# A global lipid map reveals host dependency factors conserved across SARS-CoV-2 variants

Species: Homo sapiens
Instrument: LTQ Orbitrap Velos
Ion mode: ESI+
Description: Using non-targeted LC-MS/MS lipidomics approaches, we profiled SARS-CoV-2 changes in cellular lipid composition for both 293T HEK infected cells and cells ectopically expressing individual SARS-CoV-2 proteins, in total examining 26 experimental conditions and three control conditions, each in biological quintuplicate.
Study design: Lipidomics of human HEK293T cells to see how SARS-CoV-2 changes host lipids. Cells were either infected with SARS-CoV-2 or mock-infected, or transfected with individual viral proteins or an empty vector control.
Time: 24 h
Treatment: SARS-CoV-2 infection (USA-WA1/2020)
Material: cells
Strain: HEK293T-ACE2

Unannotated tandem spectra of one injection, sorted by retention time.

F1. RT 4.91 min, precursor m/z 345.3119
102.088:116; 119.065:486; 284.255:356; 327.287:1000

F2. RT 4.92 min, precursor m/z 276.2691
171.111:57; 184.187:1000; 218.098:191; 238.274:34; 240.930:40; 258.191:67; 259.177:36

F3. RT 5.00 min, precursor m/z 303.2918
240.233:140; 241.237:283; 242.240:1000; 303.292:229

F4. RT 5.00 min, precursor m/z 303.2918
240.251:196; 241.244:687; 242.226:1000

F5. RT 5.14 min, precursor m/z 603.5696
301.149:408; 302.305:990; 354.275:839; 418.113:751; 421.256:1000; 491.393:603; 499.448:370; 512.361:846;
560.192:561; 585.688:445

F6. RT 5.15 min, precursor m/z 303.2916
240.233:163; 241.237:290; 242.240:1000; 303.292:224

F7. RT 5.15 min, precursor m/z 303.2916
240.234:187; 241.241:400; 242.230:1000

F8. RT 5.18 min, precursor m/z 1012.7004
265.082:53; 309.101:54; 353.122:49; 397.182:44; 441.178:38; 529.282:43; 855.571:134; 951.509:39;
994.819:367; 995.658:1000

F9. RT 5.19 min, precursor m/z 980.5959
225.141:52; 353.159:31; 373.170:120; 417.085:33; 858.905:26; 859.551:107; 919.443:42; 962.024:76;
962.938:307; 963.588:1000

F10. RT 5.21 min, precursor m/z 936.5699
225.033:48; 265.067:30; 353.206:34; 373.177:90; 815.369:102; 875.614:37; 917.677:36; 918.792:267;
919.525:1000; 920.150:29

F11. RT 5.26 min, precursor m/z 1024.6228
224.987:28; 313.101:24; 353.195:31; 373.117:119; 441.211:24; 903.454:109; 919.502:36; 963.513:28;
1006.655:237; 1007.554:1000

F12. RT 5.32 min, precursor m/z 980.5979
251.141:38; 309.077:34; 373.135:173; 397.160:34; 859.487:162; 875.432:36; 919.549:47; 961.708:58;
962.974:423; 963.639:1000
